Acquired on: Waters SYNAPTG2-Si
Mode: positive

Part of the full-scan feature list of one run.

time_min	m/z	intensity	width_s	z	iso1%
1.28	342.142	6.8e4	6	-	-
1.28	176.092	6.8e4	14	-	-
1.28	229.098	4.6e4	6	3	23
1.28	354.130	2.5e4	6	2	43
1.28	525.193	1.6e4	5	2	49
1.28	478.149	1.4e4	7	2	54
1.29	350.155	1.6e4	6	2	22
1.31	365.110	7.4e4	6	1	9
1.31	289.142	4.4e4	4	-	-
1.33	371.659	1.1e5	8	-	-
1.36	144.049	1.9e5	8	-	-
1.36	122.071	1.1e5	8	-	-
1.36	266.115	8.5e4	7	-	-
1.36	123.078	7.7e4	6	1	5
1.36	304.137	3.6e4	7	2	24
1.36	112.021	2.9e4	6	-	-
1.36	113.028	2.3e4	5	1	5
1.36	267.110	2.2e4	6	1	11
1.36	145.049	2.0e4	7	-	-
1.38	265.117	2.3e5	9	-	-
1.38	133.063	2.0e5	6	-	-
1.38	133.561	9.2e4	6	-	-
1.38	134.058	3.2e4	5	-	-
1.38	235.101	2.6e4	5	1	11
1.40	231.049	5.1e4	8	1	6
1.41	320.156	1.0e5	8	-	-
1.41	320.653	5.5e4	8	2	22
1.41	464.212	1.8e4	8	1	18
1.45	371.663	1.5e5	5	-	-
1.45	382.643	3.2e4	5	2	40
1.45	287.070	2.8e4	5	1	10
1.45	567.221	1.7e4	5	1	20
1.45	282.635	1.6e4	5	2	22
1.45	472.674	1.5e4	5	2	47
1.45	233.063	1.5e4	7	1	7
1.47	372.159	9.5e4	7	2	44
1.47	248.108	6.4e4	6	3	39
1.47	123.057	1.7e4	5	-	-
1.48	289.142	1.0e5	6	1	11
1.50	284.112	2.9e4	8	1	11
